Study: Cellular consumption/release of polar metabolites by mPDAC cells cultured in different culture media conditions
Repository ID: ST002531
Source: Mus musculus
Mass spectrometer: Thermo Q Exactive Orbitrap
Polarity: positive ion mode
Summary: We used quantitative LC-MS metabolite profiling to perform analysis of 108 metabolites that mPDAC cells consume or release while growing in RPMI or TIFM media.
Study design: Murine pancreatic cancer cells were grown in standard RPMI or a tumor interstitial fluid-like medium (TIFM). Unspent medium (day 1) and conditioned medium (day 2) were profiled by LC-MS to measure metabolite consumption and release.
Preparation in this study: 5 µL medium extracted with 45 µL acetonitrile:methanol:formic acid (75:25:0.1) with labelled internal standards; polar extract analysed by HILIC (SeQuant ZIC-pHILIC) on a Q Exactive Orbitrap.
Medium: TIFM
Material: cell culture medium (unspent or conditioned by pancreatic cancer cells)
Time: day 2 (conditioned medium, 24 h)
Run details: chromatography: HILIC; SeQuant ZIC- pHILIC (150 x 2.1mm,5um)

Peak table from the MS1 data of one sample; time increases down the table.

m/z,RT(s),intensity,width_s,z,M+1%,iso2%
286.125,348,2.1e5,7,-,-,-
137.023,349,3.2e5,8,-,-,-
280.105,349,2.0e5,12,-,-,-
152.945,349,1.6e5,6,-,-,-
137.004,351,4.9e5,12,-,-,-
119.036,351,3.9e5,20,-,-,-
245.196,351,2.0e5,32,-,-,-
310.311,351,2.0e5,25,-,-,-
523.454,351,2.0e5,15,-,-,-
121.901,351,1.8e5,12,-,-,-
90.092,351,1.6e5,11,-,-,-
586.864,351,1.5e5,8,-,-,-
93.018,351,1.4e5,13,-,-,-
137.088,352,5.5e5,15,-,-,-
474.382,352,4.3e5,17,-,-,-
143.060,352,3.7e5,15,-,-,-
753.778,352,3.4e5,26,-,-,-
160.062,352,2.3e5,25,-,-,-
158.611,352,1.9e5,13,-,-,-
88.775,352,1.4e5,12,-,-,-
85.224,352,1.3e5,24,-,-,-
98.844,352,1.2e5,11,-,-,-
274.082,353,5.0e5,13,-,-,-
638.050,353,4.8e5,13,-,-,-
168.088,353,3.8e5,11,-,-,-
253.124,353,3.4e5,20,-,-,-
307.152,353,3.0e5,23,-,-,-
271.360,353,2.7e5,13,-,-,-
159.451,353,2.7e5,20,-,-,-
116.017,353,2.2e5,13,-,-,-
250.889,353,2.2e5,32,-,-,-
485.010,353,2.0e5,13,-,-,-
237.908,353,1.8e5,27,-,-,-
82.647,353,1.8e5,28,-,-,-
106.000,353,1.7e5,12,-,-,-
74.241,353,1.7e5,10,-,-,-
74.243,353,1.7e5,10,-,-,-
113.241,353,1.6e5,17,-,-,-
312.402,353,1.6e5,18,-,-,-
85.230,353,1.6e5,8,-,-,-
125.920,353,1.6e5,24,-,-,-
121.251,353,1.5e5,18,-,-,-
94.785,353,1.5e5,10,-,-,-
80.151,353,1.5e5,18,-,-,-
85.231,353,1.5e5,6,-,-,-
71.804,353,1.3e5,17,-,-,-
424.007,354,6.8e5,13,-,-,-
159.511,354,5.9e5,20,-,-,-
159.090,354,4.3e5,17,-,-,-
311.041,354,4.2e5,14,-,-,-
198.099,354,3.5e5,17,-,-,-
141.060,354,3.0e5,15,-,-,-
296.063,354,2.4e5,12,-,-,-
523.471,354,2.3e5,12,-,-,-
395.816,354,2.3e5,7,-,-,-
437.022,354,2.0e5,17,-,-,-
107.608,354,1.7e5,30,-,-,-
211.764,354,1.6e5,34,-,-,-
90.458,354,1.5e5,15,-,-,-
88.810,354,1.4e5,15,-,-,-
181.010,355,6.4e5,11,-,-,-
294.445,355,2.5e5,11,-,-,-
469.809,355,2.1e5,31,-,-,-
241.107,355,2.1e5,17,-,-,-
97.533,355,1.8e5,21,-,-,-
541.360,355,1.8e5,11,-,-,-
162.562,355,1.8e5,13,-,-,-
130.864,355,1.7e5,45,-,-,-
75.486,355,1.7e5,18,-,-,-
89.217,355,1.6e5,25,-,-,-
81.207,355,1.5e5,15,-,-,-
98.002,355,1.4e5,20,-,-,-
119.963,355,1.4e5,20,-,-,-
79.115,355,1.3e5,37,-,-,-
137.036,356,7.9e5,12,-,-,-
300.084,356,7.3e5,13,-,-,-
137.025,356,7.2e5,14,-,-,-
662.507,356,3.6e5,18,-,-,-
183.090,356,3.2e5,18,-,-,-
523.464,356,2.8e5,21,-,-,-
92.482,356,2.0e5,28,-,-,-
136.105,356,2.0e5,21,-,-,-
88.779,356,1.4e5,14,-,-,-
96.145,356,1.2e5,30,-,-,-
87.603,356,1.2e5,15,-,-,-
865.318,358,3.3e5,22,-,-,-
250.129,358,2.9e5,18,-,-,-
206.303,358,2.3e5,10,-,-,-
98.852,358,2.2e5,8,-,-,-
341.115,358,2.2e5,6,-,-,-
195.122,358,2.2e5,7,-,-,-
360.172,358,1.9e5,26,-,-,-
98.856,358,1.7e5,8,-,-,-
238.181,358,1.7e5,26,-,-,-
108.151,358,1.5e5,26,-,-,-
290.270,358,1.5e5,11,-,-,-
78.099,358,1.5e5,15,-,-,-
75.805,358,1.3e5,10,-,-,-
85.235,358,1.2e5,8,-,-,-
638.039,359,4.7e5,8,-,-,-
